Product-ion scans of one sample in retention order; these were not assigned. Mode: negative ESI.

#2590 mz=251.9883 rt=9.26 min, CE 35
- Dominant (60-100%): 219.9619	251.9884
- Minor (5-25%): 94.9797	219.1424
- Trace (0-5%): 161.9709

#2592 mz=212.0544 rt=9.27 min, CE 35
- Dominant (60-100%): 64.9691
- Major (25-60%): 148.1123	63.9613	141.0006	146.0966	92.0494
- Minor (5-25%): 136.0428	156.0117

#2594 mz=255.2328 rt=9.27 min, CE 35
- Dominant (60-100%): 255.2330
- Trace (0-5%): 212.0827	172.9765

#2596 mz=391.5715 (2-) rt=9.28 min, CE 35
- Dominant (60-100%): 255.0887
- Major (25-60%): 78.9578	346.0560	528.0542	212.0825
- Minor (5-25%): 96.9684	158.9245	216.6651	134.0462	94.9797
- Trace (0-5%): 176.9354

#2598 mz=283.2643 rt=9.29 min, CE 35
- Dominant (60-100%): 283.2644	61.9872
- Minor (5-25%): 151.0448	150.0413
- Trace (0-5%): 151.0383

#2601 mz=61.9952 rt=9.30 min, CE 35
- Dominant (60-100%): 61.9872
- Minor (5-25%): 61.9952

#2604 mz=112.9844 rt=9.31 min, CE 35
- Dominant (60-100%): 68.9946

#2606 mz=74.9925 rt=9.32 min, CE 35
- Dominant (60-100%): 74.9926
- Trace (0-5%): 59.9662

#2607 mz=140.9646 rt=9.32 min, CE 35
- Dominant (60-100%): 74.9926
- Minor (5-25%): 63.9613

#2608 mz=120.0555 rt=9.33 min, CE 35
- Dominant (60-100%): 120.0556
- Minor (5-25%): 79.9561	61.9871
- Trace (0-5%): 79.0291	65.9973	93.0332

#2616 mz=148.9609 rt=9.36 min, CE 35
- Dominant (60-100%): 148.9610	74.9926
- Minor (5-25%): 106.0400
- Trace (0-5%): 90.9322	124.1480

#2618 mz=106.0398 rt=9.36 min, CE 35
- Dominant (60-100%): 106.0399
- Minor (5-25%): 65.0133	64.0181
- Trace (0-5%): 59.9953

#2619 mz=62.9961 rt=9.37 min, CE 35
- Dominant (60-100%): 62.9962

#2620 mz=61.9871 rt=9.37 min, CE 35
- Dominant (60-100%): 61.9872
- Minor (5-25%): 61.9952

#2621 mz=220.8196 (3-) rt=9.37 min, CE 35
- Dominant (60-100%): 74.9926
- Major (25-60%): 73.1094	120.0145	366.4678	233.9344	69.9806	52.7888	491.2886	57.8134	162.0676	98.9678	101.0584	179.6275	207.1389	178.6136	69.9300	139.0706	70.5157	127.0755	117.6376	51.5702	71.2591

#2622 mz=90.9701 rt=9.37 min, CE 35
- Dominant (60-100%): 90.9702
- Major (25-60%): 74.9896
- Minor (5-25%): 50.0024
- Trace (0-5%): 64.0181	59.9662	75.9610	59.0126

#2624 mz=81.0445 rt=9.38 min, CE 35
- Dominant (60-100%): 81.0446
- Minor (5-25%): 65.0133
- Trace (0-5%): 64.0181

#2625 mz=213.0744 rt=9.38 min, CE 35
- Dominant (60-100%): 213.0781
- Minor (5-25%): 64.9691	149.1156	63.9613	147.1000	142.0042
- Trace (0-5%): 141.0006	93.0527	92.0494	136.0429	157.0154	137.0464	156.0116	148.1123	65.9684	146.0967

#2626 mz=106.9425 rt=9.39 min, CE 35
- Dominant (60-100%): 65.0133
- Minor (5-25%): 66.0086	103.9192
- Trace (0-5%): 64.0054

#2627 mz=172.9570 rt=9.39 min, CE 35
- Dominant (60-100%): 154.9466
- Major (25-60%): 132.9834	172.9574	74.9926
- Minor (5-25%): 90.9702	132.0560

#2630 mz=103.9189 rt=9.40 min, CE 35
- Dominant (60-100%): 103.9189
- Minor (5-25%): 73.5386	73.5993	73.4201	67.5897	73.5658	73.5966	70.4986	52.4087	51.8399

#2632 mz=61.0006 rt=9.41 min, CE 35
- Dominant (60-100%): 60.9919

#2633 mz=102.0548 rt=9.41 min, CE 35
- Dominant (60-100%): 102.0549	73.0283
- Trace (0-5%): 61.9871	70.0424	70.0754	74.9928	88.9562

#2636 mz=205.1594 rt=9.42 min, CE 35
- Dominant (60-100%): 205.1593
- Trace (0-5%): 166.0535	56.9946	189.1287

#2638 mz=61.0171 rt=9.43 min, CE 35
- Dominant (60-100%): 60.9919

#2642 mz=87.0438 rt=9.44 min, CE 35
- Dominant (60-100%): 87.0440
- Trace (0-5%): 79.9143	67.0081	51.9100

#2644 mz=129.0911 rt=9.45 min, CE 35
- Dominant (60-100%): 129.0912
- Minor (5-25%): 65.0133	80.0687

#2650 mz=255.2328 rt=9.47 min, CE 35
- Dominant (60-100%): 255.2330
- Minor (5-25%): 212.0826
- Trace (0-5%): 215.1616	184.0876

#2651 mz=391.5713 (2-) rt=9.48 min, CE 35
- Dominant (60-100%): 255.0887
- Major (25-60%): 78.9578	346.0559	528.0542	212.0826
- Minor (5-25%): 96.9684	158.9246	134.0462	176.9353	256.0927
- Trace (0-5%): 408.0119

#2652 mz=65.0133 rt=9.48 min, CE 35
- Dominant (60-100%): 65.0133
- Trace (0-5%): 64.0055	64.9690	63.9613

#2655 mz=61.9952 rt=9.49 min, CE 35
- Dominant (60-100%): 61.9872
- Minor (5-25%): 61.9952

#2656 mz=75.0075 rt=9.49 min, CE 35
- Dominant (60-100%): 59.9661

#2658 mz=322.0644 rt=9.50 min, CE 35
- Dominant (60-100%): 322.0648	190.0217
- Major (25-60%): 208.0324
- Minor (5-25%): 150.0414	232.0323	172.0108	102.9878	133.0145
- Trace (0-5%): 231.0247	216.0378	246.0477	218.0164

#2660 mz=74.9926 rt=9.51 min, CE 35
- Dominant (60-100%): 74.9926
- Trace (0-5%): 59.9661

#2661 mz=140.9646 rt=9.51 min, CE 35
- Dominant (60-100%): 74.9926
- Trace (0-5%): 63.9613

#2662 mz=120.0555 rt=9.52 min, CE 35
- Dominant (60-100%): 120.0556
- Minor (5-25%): 61.9871	79.0288
- Trace (0-5%): 65.0133	79.9561	105.0321	83.9809

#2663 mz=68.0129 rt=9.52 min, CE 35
- Dominant (60-100%): 68.0130
- Major (25-60%): 50.0024
- Trace (0-5%): 65.9973

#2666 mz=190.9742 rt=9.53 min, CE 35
- Dominant (60-100%): 190.9743
- Trace (0-5%): 164.9387	132.9834	150.9586	108.0556	90.9700	116.9862	134.9806	57.9282	183.8724	74.9927	92.0699	76.0539	56.9179

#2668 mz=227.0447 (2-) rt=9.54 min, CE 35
- Dominant (60-100%): 78.9578
- Major (25-60%): 255.0888
- Minor (5-25%): 212.0826	96.9684	241.0731
- Trace (0-5%): 256.0924

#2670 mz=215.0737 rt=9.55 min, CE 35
- Dominant (60-100%): 215.0737
- Minor (5-25%): 66.9649	149.1156	65.9570	147.0999	148.9610
- Trace (0-5%): 144.0000	142.9964	93.0527	144.0078	92.0494	138.0387	132.9835	159.0107	158.0074	139.0419	174.9406	74.9926	171.0192	192.9513

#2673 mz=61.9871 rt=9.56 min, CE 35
- Dominant (60-100%): 61.9872
- Minor (5-25%): 61.9952

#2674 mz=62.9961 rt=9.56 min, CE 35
- Dominant (60-100%): 62.9962

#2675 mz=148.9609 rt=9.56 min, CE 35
- Dominant (60-100%): 148.9610
- Major (25-60%): 74.9926
- Trace (0-5%): 106.0399	90.9324	125.8941

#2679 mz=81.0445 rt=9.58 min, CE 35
- Dominant (60-100%): 81.0446
- Minor (5-25%): 65.0133	64.0181
- Trace (0-5%): 73.0135

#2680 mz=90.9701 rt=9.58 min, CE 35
- Dominant (60-100%): 90.9702
- Minor (5-25%): 74.9896	50.0024
- Trace (0-5%): 59.9661	75.9610	64.0181	72.9664	65.0134	64.9699

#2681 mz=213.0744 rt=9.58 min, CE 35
- Dominant (60-100%): 213.0781
- Minor (5-25%): 64.9691	149.1156	63.9612	147.1000	142.0042
- Trace (0-5%): 141.0006	92.0494	93.0527	136.0429	156.0116	157.0155	137.0464	65.9684	148.1123	146.0968

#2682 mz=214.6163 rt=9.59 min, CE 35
- Dominant (60-100%): 66.9649
- Major (25-60%): 65.9571	148.1123	142.9964	146.0966	92.0494
- Minor (5-25%): 138.0386	158.0076	149.1156	64.9691	147.0999	93.0528	148.9610	63.9613	143.9999	150.1189

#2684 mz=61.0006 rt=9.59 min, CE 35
- Dominant (60-100%): 60.9919

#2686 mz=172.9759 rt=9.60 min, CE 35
- Dominant (60-100%): 154.9466	132.9834	172.9762
- Major (25-60%): 74.9926
- Minor (5-25%): 132.0559	90.9701
- Trace (0-5%): 111.0805

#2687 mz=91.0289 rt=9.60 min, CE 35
- Dominant (60-100%): 91.0290
- Major (25-60%): 74.9896
- Minor (5-25%): 50.0025	59.9661	75.9611
- Trace (0-5%): 64.0182	65.0134

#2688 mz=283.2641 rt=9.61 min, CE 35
- Dominant (60-100%): 283.2643	61.9872
- Major (25-60%): 151.0448	150.0412
- Minor (5-25%): 151.0383	133.0146	134.0181

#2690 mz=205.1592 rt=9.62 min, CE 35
- Dominant (60-100%): 205.1593
- Trace (0-5%): 166.0535	189.1279	125.8988	74.9927

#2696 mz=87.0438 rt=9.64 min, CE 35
- Dominant (60-100%): 87.0440
- Trace (0-5%): 55.0819	68.9742

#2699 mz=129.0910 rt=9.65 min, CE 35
- Dominant (60-100%): 129.0912
- Major (25-60%): 65.0133	71.0126
- Minor (5-25%): 85.0647	105.0977	66.9819

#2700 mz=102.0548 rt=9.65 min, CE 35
- Dominant (60-100%): 102.0549	73.0283
- Trace (0-5%): 75.9934	97.9418	94.0952

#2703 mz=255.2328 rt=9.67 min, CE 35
- Dominant (60-100%): 255.2330
- Trace (0-5%): 212.0826

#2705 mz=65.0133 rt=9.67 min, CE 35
- Dominant (60-100%): 65.0133
- Trace (0-5%): 64.0055	64.9690

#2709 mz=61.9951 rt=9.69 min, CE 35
- Dominant (60-100%): 61.9872
- Minor (5-25%): 61.9952

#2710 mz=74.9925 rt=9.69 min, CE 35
- Dominant (60-100%): 74.9926

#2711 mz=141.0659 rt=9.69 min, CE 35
- Dominant (60-100%): 74.9926	141.0660
- Minor (5-25%): 63.9613	75.9934

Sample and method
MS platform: Q Exactive
Material: standard mix of compounds in water
Run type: standard
Method: HILIC negative mode DDA
Sample: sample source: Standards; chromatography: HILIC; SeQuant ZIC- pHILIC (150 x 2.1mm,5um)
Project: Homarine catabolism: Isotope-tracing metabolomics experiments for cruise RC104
